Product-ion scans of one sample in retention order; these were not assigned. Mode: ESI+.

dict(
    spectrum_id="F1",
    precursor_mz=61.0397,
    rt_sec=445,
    x=[61.029,61.040,61.048,61.065,61.078,61.084],
    relInt=[36.6,100.0,55.7,7.9,1.8,9.1]
)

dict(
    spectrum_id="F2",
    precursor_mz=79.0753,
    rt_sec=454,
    x=[61.011,62.019,62.990,63.998],
    relInt=[37.4,8.5,3.3,100.0]
)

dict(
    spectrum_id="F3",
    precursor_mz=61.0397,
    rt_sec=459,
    x=[61.029,61.040,61.048,61.065,61.078,61.084],
    relInt=[32.0,100.0,57.8,9.4,2.5,10.3]
)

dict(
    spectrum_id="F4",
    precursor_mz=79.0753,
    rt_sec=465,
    x=[61.011,62.019,62.990,63.998],
    relInt=[36.5,8.7,3.2,100.0]
)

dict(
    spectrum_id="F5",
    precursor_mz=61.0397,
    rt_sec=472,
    x=[61.029,61.040,61.048,61.065,61.078,61.084],
    relInt=[33.1,100.0,63.4,9.8,2.7,11.4]
)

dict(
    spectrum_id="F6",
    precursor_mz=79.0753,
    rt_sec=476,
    x=[61.011,62.019,62.990,63.998],
    relInt=[34.3,8.4,3.5,100.0]
)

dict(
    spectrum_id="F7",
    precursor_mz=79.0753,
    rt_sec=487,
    x=[61.011,62.019,62.990,63.998],
    relInt=[34.6,8.2,3.2,100.0]
)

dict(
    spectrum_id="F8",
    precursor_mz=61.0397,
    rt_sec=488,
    x=[54.073,61.040],
    relInt=[0.7,100.0]
)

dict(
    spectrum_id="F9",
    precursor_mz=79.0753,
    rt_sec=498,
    x=[61.011,62.019,62.990,63.998],
    relInt=[35.0,8.5,3.5,100.0]
)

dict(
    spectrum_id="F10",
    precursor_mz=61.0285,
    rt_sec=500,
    x=[61.029,61.040,61.048,61.065,61.084],
    relInt=[86.3,100.0,59.0,16.7,9.8]
)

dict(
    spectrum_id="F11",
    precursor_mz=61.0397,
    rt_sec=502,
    x=[61.029,61.040,61.048,61.065,61.078,61.084],
    relInt=[100.0,28.0,15.3,4.3,0.8,3.2]
)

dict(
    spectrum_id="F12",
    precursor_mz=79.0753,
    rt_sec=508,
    x=[61.011,62.019,62.990,63.998],
    relInt=[35.6,6.5,3.4,100.0]
)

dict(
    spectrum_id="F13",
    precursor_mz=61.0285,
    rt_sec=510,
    x=[61.029,61.040,61.065,61.084],
    relInt=[100.0,19.7,3.4,1.8]
)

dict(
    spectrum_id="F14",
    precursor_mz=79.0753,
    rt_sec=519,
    x=[61.011,62.019,62.990,63.998],
    relInt=[35.0,8.4,3.5,100.0]
)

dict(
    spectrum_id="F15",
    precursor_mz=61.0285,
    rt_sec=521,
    x=[61.029,61.040,61.048,61.065,61.078,61.084],
    relInt=[100.0,48.9,28.2,9.4,1.2,5.2]
)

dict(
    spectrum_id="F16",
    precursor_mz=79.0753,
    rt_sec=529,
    x=[61.011,62.019,62.990,63.998],
    relInt=[36.1,8.3,3.6,100.0]
)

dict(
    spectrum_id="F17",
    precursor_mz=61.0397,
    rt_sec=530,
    x=[61.029,61.040,61.048,61.065,61.078,61.084],
    relInt=[100.0,66.8,41.8,11.1,2.1,7.6]
)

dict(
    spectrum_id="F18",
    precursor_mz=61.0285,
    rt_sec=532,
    x=[52.005,59.027,61.029],
    relInt=[0.7,0.6,100.0]
)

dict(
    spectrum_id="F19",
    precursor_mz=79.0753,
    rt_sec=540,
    x=[61.011,62.019,62.990,63.998],
    relInt=[36.4,8.8,3.4,100.0]
)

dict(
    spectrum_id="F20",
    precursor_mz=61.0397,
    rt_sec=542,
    x=[61.029,61.040,61.048,61.065,61.084],
    relInt=[72.9,100.0,63.6,26.7,14.5]
)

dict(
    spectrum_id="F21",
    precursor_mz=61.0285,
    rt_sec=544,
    x=[61.029,61.040,61.048,61.065,61.078,61.084],
    relInt=[67.6,100.0,57.1,20.4,3.2,13.2]
)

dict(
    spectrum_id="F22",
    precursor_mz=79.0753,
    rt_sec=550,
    x=[61.011,62.019,62.990,63.998],
    relInt=[36.6,7.7,3.2,100.0]
)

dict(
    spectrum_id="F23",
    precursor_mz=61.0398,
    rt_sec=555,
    x=[61.029,61.040,61.048,61.065,61.078,61.084],
    relInt=[47.4,100.0,61.4,25.4,3.4,15.4]
)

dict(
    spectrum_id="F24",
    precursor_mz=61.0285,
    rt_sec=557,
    x=[61.029,61.040,61.048,61.065,61.084],
    relInt=[42.0,100.0,62.0,27.1,15.1]
)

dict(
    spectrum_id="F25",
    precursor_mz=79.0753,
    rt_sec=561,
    x=[61.011,62.019,62.990,63.998],
    relInt=[35.3,8.2,3.6,100.0]
)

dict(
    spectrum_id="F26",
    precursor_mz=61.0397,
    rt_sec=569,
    x=[61.029,61.040,61.048,61.065,61.084],
    relInt=[36.5,100.0,68.7,36.5,18.6]
)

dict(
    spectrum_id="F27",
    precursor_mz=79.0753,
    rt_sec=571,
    x=[61.011,62.019,62.990,63.998],
    relInt=[34.9,8.6,3.4,100.0]
)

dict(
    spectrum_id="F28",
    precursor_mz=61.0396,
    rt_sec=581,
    x=[50.062,58.948,61.040],
    relInt=[0.7,0.8,100.0]
)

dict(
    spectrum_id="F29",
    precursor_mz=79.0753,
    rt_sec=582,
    x=[61.011,62.019,62.990,63.998],
    relInt=[36.1,8.5,3.4,100.0]
)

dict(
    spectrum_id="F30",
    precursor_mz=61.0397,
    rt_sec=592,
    x=[55.977,61.040],
    relInt=[0.8,100.0]
)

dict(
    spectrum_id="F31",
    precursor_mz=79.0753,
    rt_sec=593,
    x=[61.011,62.019,62.990,63.998],
    relInt=[35.7,8.1,3.5,100.0]
)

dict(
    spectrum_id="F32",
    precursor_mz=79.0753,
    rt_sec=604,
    x=[61.011,62.019,62.990,63.998],
    relInt=[34.1,7.8,3.4,100.0]
)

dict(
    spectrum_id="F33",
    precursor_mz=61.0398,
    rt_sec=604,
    x=[61.029,61.040,61.048,61.065,61.084],
    relInt=[22.6,100.0,59.4,43.2,18.8]
)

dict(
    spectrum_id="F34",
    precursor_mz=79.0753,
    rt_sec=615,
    x=[61.011,62.019,62.990,63.998],
    relInt=[35.0,8.0,3.5,100.0]
)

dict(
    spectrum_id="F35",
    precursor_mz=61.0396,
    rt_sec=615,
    x=[56.979,61.040],
    relInt=[0.7,100.0]
)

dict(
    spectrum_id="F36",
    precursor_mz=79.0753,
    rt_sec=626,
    x=[61.011,62.019,62.990,63.998],
    relInt=[34.5,8.5,3.9,100.0]
)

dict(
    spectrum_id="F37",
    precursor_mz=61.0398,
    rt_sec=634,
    x=[56.016,58.903,61.040,61.041],
    relInt=[0.8,0.8,100.0,12.7]
)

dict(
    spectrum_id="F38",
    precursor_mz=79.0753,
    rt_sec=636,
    x=[61.011,62.019,62.990,63.998],
    relInt=[35.8,8.5,3.7,100.0]
)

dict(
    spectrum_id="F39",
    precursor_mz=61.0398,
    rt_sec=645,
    x=[61.011,61.029,61.040,61.041,61.048,61.065,61.078,61.084],
    relInt=[2.3,15.2,100.0,12.9,70.9,51.3,6.5,29.4]
)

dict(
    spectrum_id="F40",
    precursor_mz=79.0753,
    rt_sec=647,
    x=[61.011,62.019,62.990,63.998],
    relInt=[35.0,7.8,3.0,100.0]
)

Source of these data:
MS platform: Q Exactive HF
Study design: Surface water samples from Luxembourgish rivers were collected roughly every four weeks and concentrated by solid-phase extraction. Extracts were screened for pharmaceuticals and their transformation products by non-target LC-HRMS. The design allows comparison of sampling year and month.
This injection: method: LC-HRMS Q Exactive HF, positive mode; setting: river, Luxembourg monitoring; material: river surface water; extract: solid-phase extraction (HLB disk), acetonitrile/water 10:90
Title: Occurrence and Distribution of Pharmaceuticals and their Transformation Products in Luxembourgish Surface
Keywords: non-target screening, MetFrag, open source, cheminformatics, transformation products, HRMS
